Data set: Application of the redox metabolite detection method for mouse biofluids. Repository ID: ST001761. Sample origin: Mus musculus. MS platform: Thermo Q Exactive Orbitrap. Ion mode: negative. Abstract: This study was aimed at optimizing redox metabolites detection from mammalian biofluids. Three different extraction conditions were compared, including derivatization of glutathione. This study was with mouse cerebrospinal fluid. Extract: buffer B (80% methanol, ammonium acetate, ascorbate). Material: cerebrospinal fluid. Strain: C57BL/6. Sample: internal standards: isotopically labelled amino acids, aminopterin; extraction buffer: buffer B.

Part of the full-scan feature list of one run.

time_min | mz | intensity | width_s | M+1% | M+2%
8.98 | 139.077 | 2.2e4 | 21 | - | -
8.98 | 221.118 | 2.1e4 | 5 | - | -
8.98 | 131.071 | 1.9e4 | 21 | - | -
8.98 | 212.075 | 1.8e4 | 6 | - | -
9.00 | 445.083 | 1.9e4 | 6 | - | -
9.00 | 153.017 | 8.9e4 | 32 | - | -
9.00 | 174.017 | 6.0e4 | 18 | - | -
9.00 | 339.056 | 4.5e4 | 9 | - | -
9.00 | 361.038 | 3.7e4 | 8 | - | -
9.00 | 283.973 | 2.8e4 | 6 | - | -
9.00 | 74.025 | 2.3e4 | 11 | - | -
9.00 | 383.021 | 2.1e4 | 6 | - | -
9.00 | 145.087 | 2.1e4 | 15 | - | -
9.00 | 460.944 | 1.9e4 | 6 | - | -
9.00 | 116.072 | 1.9e4 | 8 | - | -
9.00 | 233.191 | 1.8e4 | 8 | - | -
9.00 | 406.001 | 1.8e4 | 5 | - | -
9.03 | 278.057 | 1.2e5 | 2 | - | -
9.03 | 115.004 | 1.2e5 | 12 | - | -
9.03 | 229.968 | 9.6e4 | 17 | - | -
9.03 | 247.979 | 7.9e4 | 21 | - | -
9.03 | 154.012 | 6.2e4 | 20 | - | -
9.03 | 269.961 | 4.8e4 | 10 | - | -
9.03 | 185.995 | 4.5e4 | 5 | - | -
9.03 | 313.024 | 4.4e4 | 3 | - | -
9.03 | 384.019 | 3.6e4 | 13 | - | -
9.03 | 114.015 | 3.6e4 | 11 | - | -
9.03 | 126.020 | 3.2e4 | 54 | - | -
9.03 | 92.048 | 3.1e4 | 20 | - | -
9.03 | 362.078 | 2.9e4 | 9 | - | -
9.03 | 166.023 | 2.6e4 | 39 | - | -
9.03 | 125.900 | 2.4e4 | 11 | - | -
9.03 | 289.990 | 2.0e4 | 11 | - | -
9.03 | 364.053 | 1.9e4 | 18 | - | -
9.03 | 267.995 | 1.9e4 | 6 | - | -
9.03 | 301.990 | 1.8e4 | 9 | - | -
9.03 | 249.171 | 1.7e4 | 15 | - | -
9.03 | 112.004 | 1.7e4 | 9 | - | -
9.03 | 388.050 | 1.7e4 | 15 | - | -
9.05 | 363.074 | 1.1e5 | 12 | 20 | -
9.05 | 438.962 | 1.0e5 | 18 | 24 | -
9.05 | 416.980 | 8.6e4 | 18 | 21 | -
9.05 | 114.024 | 4.9e4 | 14 | - | -
9.05 | 346.056 | 3.7e4 | 12 | - | -
9.05 | 354.983 | 3.7e4 | 15 | - | -
9.05 | 159.066 | 3.6e4 | 68 | - | -
9.05 | 142.010 | 2.8e4 | 14 | - | -
9.05 | 114.023 | 2.5e4 | 9 | - | -
9.05 | 232.925 | 2.5e4 | 3 | - | -
9.05 | 236.174 | 1.7e4 | 6 | - | -
9.05 | 218.010 | 1.6e4 | 8 | - | -
9.08 | 149.061 | 2.6e4 | 47 | - | -
9.08 | 319.048 | 2.5e4 | 7 | - | -
9.08 | 190.036 | 2.5e4 | 14 | - | -
9.08 | 243.963 | 2.5e4 | 18 | - | -
9.08 | 159.103 | 2.3e4 | 14 | - | -
9.08 | 298.114 | 2.3e4 | 6 | - | -
9.08 | 213.143 | 2.1e4 | 14 | - | -
9.08 | 77.970 | 2.0e4 | 14 | - | -
9.10 | 265.945 | 1.8e4 | 6 | - | -
9.10 | 187.002 | 3.9e4 | 17 | - | -
9.10 | 165.997 | 3.0e4 | 12 | - | -
9.10 | 420.002 | 2.2e4 | 18 | - | -
9.10 | 225.984 | 1.7e4 | 6 | - | -
9.12 | 227.065 | 3.2e4 | 15 | - | -
9.13 | 603.993 | 7.3e4 | 11 | 20 | -
9.13 | 155.108 | 7.1e4 | 41 | - | -
9.13 | 70.030 | 7.1e4 | 18 | - | -
9.13 | 85.017 | 6.5e4 | 17 | - | -
9.13 | 113.012 | 5.6e4 | 20 | - | -
9.13 | 127.004 | 5.3e4 | 27 | - | -
9.13 | 141.092 | 4.2e4 | 78 | - | -
9.13 | 541.995 | 3.7e4 | 11 | - | -
9.13 | 208.990 | 2.9e4 | 20 | - | -
9.13 | 410.973 | 2.8e4 | 12 | - | -
9.13 | 121.041 | 2.4e4 | 9 | - | -
9.13 | 239.202 | 1.9e4 | 15 | - | -
9.13 | 153.031 | 1.8e4 | 6 | - | -
9.13 | 625.976 | 1.8e4 | 14 | - | -
9.15 | 374.054 | 7.3e4 | 12 | - | -
9.15 | 185.996 | 5.8e4 | 11 | - | -
9.15 | 186.013 | 5.6e4 | 9 | - | -
9.15 | 163.997 | 3.9e4 | 18 | - | -
9.15 | 157.014 | 2.9e4 | 24 | - | -
9.15 | 323.013 | 2.8e4 | 5 | - | -
9.15 | 241.962 | 2.8e4 | 9 | - | -
9.15 | 125.061 | 2.7e4 | 15 | - | -
9.15 | 311.019 | 2.4e4 | 6 | - | -
9.15 | 271.004 | 2.4e4 | 12 | - | -
9.15 | 115.017 | 2.4e4 | 8 | - | -
9.15 | 116.072 | 1.8e4 | 6 | - | -
9.15 | 130.087 | 1.6e4 | 9 | - | -
9.17 | 239.065 | 5.5e4 | 14 | - | -
9.17 | 367.956 | 2.2e4 | 9 | - | -
9.18 | 563.052 | 4.3e4 | 9 | 26 | -
9.18 | 211.134 | 2.3e4 | 29 | - | -
9.18 | 223.960 | 2.1e4 | 18 | - | -
9.18 | 163.077 | 2.0e4 | 47 | - | -
9.18 | 354.045 | 1.9e4 | 14 | - | -
9.18 | 454.936 | 1.7e4 | 12 | - | -
